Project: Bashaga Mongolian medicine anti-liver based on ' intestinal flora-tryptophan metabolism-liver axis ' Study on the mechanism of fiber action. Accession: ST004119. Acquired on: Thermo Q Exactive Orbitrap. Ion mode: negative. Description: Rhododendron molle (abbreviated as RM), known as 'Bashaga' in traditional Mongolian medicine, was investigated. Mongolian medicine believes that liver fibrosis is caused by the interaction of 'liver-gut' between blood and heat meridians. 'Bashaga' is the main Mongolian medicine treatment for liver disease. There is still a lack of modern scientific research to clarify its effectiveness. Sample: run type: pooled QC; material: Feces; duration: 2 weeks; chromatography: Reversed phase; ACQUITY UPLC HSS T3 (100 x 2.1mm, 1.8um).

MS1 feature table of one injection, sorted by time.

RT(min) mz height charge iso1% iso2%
4.64 234.158 3.3e4 - - -
4.64 551.195 2.8e4 - - -
4.68 521.348 2.1e5 1 32 -
4.68 279.160 6.7e4 - - -
4.72 323.153 1.3e5 - - -
4.72 429.265 5.4e4 - - -
4.72 309.171 2.3e4 - - -
4.75 498.290 3.0e5 1 31 -
4.75 399.184 1.6e5 - - -
4.75 285.207 1.5e5 - - -
4.75 241.144 1.0e5 - - -
4.75 331.155 7.3e4 - - -
4.75 263.129 4.1e4 - - -
4.75 433.296 2.7e4 - - -
4.75 303.109 2.5e4 - - -
4.79 720.357 2.0e5 - - -
4.79 291.124 1.9e5 - - -
4.79 471.275 1.6e5 - - -
4.79 225.055 1.1e5 - - -
4.79 343.073 1.0e5 - - -
4.79 209.948 1.0e5 - - -
4.79 307.119 8.1e4 - - -
4.79 213.883 4.3e4 - - -
4.79 371.207 3.3e4 - - -
4.79 138.019 2.9e4 - - -
4.79 252.916 2.6e4 - - -
4.79 117.054 2.4e4 - - -
4.79 229.181 2.3e4 - - -
4.83 313.239 5.2e5 1 19 -
4.83 245.895 4.1e5 - - -
4.83 551.269 4.1e5 1 27 -
4.83 327.181 2.3e5 - - -
4.83 765.442 1.8e5 - - -
4.83 255.822 1.7e5 - - -
4.83 449.185 1.6e5 - - -
4.83 149.912 1.6e5 - - -
4.83 257.819 1.5e5 - - -
4.83 396.215 1.5e5 - - -
4.83 240.902 1.5e5 - - -
4.83 579.263 1.4e5 - - -
4.83 471.242 1.3e5 - - -
4.83 497.349 1.2e5 1 34 -
4.83 498.250 9.7e4 - - -
4.83 311.223 9.2e4 - - -
4.83 479.338 9.0e4 - - -
4.83 385.206 8.5e4 - - -
4.83 485.327 7.6e4 - - -
4.83 227.128 7.1e4 - - -
4.83 543.263 7.0e4 - - -
4.83 381.228 5.6e4 - - -
4.83 339.217 5.4e4 - - -
4.83 376.216 5.2e4 - - -
4.83 197.798 5.1e4 - - -
4.83 247.892 4.9e4 - - -
4.83 292.622 4.8e4 - - -
4.83 197.817 4.0e4 - - -
4.83 448.315 3.9e4 - - -
4.83 229.916 3.7e4 - - -
4.83 329.103 3.7e4 - - -
4.83 541.336 3.6e4 - - -
4.83 531.297 3.4e4 - - -
4.83 148.918 3.2e4 - - -
4.83 431.244 3.1e4 - - -
4.83 245.043 3.1e4 - - -
4.83 467.250 2.8e4 - - -
4.83 337.876 2.7e4 - - -
4.83 189.931 2.6e4 - - -
4.86 526.321 4.3e5 1 37 -
4.86 267.127 1.7e5 - - -
4.86 381.960 1.7e5 - - -
4.86 553.320 1.5e5 1 26 -
4.86 221.118 1.0e5 - - -
4.86 357.265 8.3e4 - - -
4.86 134.046 3.6e4 - - -
4.86 163.062 3.2e4 - - -
4.86 431.265 2.6e4 - - -
4.86 226.909 2.3e4 - - -
4.90 467.313 2.4e5 - - -
4.90 524.306 1.5e5 - - -
4.90 421.307 1.4e5 - - -
4.90 387.254 1.3e5 - - -
4.90 433.259 1.2e5 - - -
4.90 483.206 9.0e4 - - -
4.90 109.039 8.5e4 - - -
4.90 148.051 7.9e4 - - -
4.90 457.282 7.3e4 - - -
4.90 122.035 6.9e4 - - -
4.90 125.034 6.0e4 - - -
4.90 136.050 4.9e4 - - -
4.90 469.226 4.6e4 - - -
4.90 130.040 4.4e4 - - -
4.90 175.062 3.7e4 - - -
4.90 152.045 3.4e4 - - -
4.90 437.255 2.9e4 - - -
4.90 337.238 2.6e4 - - -
4.93 324.846 3.3e5 - - -
4.93 239.903 2.6e5 - - -
4.93 103.919 2.3e5 - - -
4.93 357.174 2.1e5 - - -
4.93 262.858 1.9e5 - - -
4.93 424.784 1.3e5 - - -
4.93 342.844 1.3e5 - - -
4.93 193.910 1.2e5 - - -
4.93 352.854 1.2e5 - - -
4.93 334.864 1.2e5 - - -
4.93 367.012 1.1e5 - - -
4.93 498.784 1.0e5 - - -
4.93 435.275 9.9e4 - - -
4.93 619.257 9.0e4 - - -
4.93 591.319 8.5e4 - - -
4.93 314.817 6.7e4 - - -
4.93 326.830 6.6e4 - - -
4.93 370.839 6.0e4 - - -
4.93 279.848 4.7e4 - - -
4.93 292.869 4.1e4 - - -
4.93 396.788 4.0e4 - - -
4.93 315.109 4.0e4 - - -
4.93 492.771 3.7e4 - - -
4.93 113.023 3.1e4 - - -
4.93 335.862 3.0e4 - - -
4.93 160.024 2.7e4 - - -
4.97 307.856 4.5e5 - - -
4.97 651.411 3.3e5 1 33 -
4.97 498.290 2.9e5 - - -
4.97 308.864 2.8e5 - - -
4.97 475.307 2.2e5 1 30 -
4.97 389.270 1.5e5 1 30 -
4.97 554.719 1.4e5 - - -
4.97 482.789 1.3e5 - - -
4.97 349.867 1.2e5 - - -
4.97 353.848 1.0e5 - - -
4.97 408.788 1.0e5 - - -
4.97 285.126 1.0e5 - - -
4.97 777.312 8.5e4 - - -
4.97 501.286 8.3e4 - - -
4.97 305.861 7.2e4 - - -
4.97 317.067 7.1e4 - - -
4.97 278.853 5.8e4 - - -
4.97 360.715 5.7e4 - - -
4.97 280.869 5.6e4 - - -
4.97 306.869 4.1e4 - - -
4.97 321.872 4.0e4 - - -
4.97 296.851 3.9e4 - - -
4.97 421.797 3.3e4 - - -
4.97 552.724 3.2e4 - - -
4.97 425.255 3.1e4 - - -
4.97 303.163 3.0e4 - - -
4.97 205.923 2.8e4 - - -
4.97 521.258 2.7e4 - - -
4.97 192.932 2.7e4 - - -
4.97 188.912 2.7e4 - - -
4.97 508.336 2.4e4 - - -
5.01 501.322 4.1e5 1 29 -
5.01 255.160 4.0e5 1 15 -
5.01 207.102 3.9e5 - - -
5.01 515.302 1.8e5 - - -
5.01 251.092 1.5e5 - - -
5.01 243.160 1.3e5 - - -
5.01 383.223 6.5e4 - - -
5.01 322.851 3.0e4 - - -
5.01 168.931 2.7e4 - - -
5.01 476.776 2.6e4 - - -
5.05 213.916 5.2e5 - - -
5.05 211.921 3.2e4 - - -
5.05 341.836 2.9e4 - - -
5.05 184.901 2.3e4 - - -
5.08 503.232 1.6e5 - - -
5.08 399.184 1.3e5 - - -
5.08 287.746 6.4e4 - - -
5.08 123.008 4.4e4 - - -
5.08 423.206 3.0e4 - - -
5.08 399.275 2.6e4 - - -
5.08 234.158 2.5e4 - - -
5.12 451.270 2.9e5 - - -
5.12 349.202 1.4e5 - - -
5.12 445.296 9.8e4 - - -
5.12 457.296 9.0e4 1 28 -
5.12 377.233 8.9e4 - - -
5.12 208.936 7.5e4 - - -
5.12 293.630 5.0e4 - - -
5.12 218.868 3.8e4 - - -
5.12 409.287 3.6e4 - - -
5.12 264.874 3.1e4 - - -
5.12 383.208 3.0e4 - - -
5.12 191.928 2.8e4 - - -
5.12 148.942 2.8e4 - - -
5.12 155.896 2.7e4 - - -
5.15 535.364 1.9e5 1 36 -
5.15 495.333 1.5e5 1 27 -
5.15 553.284 1.4e5 - - -
5.15 465.322 1.4e5 - - -
5.15 485.291 1.3e5 1 34 -
5.15 545.279 8.9e4 - - -
5.15 147.941 7.8e4 - - -
5.15 259.191 6.4e4 - - -
5.15 100.952 4.2e4 - - -
5.15 258.916 3.9e4 - - -
5.15 182.896 3.9e4 - - -
5.15 700.135 3.8e4 - - -
5.15 209.066 2.5e4 - - -
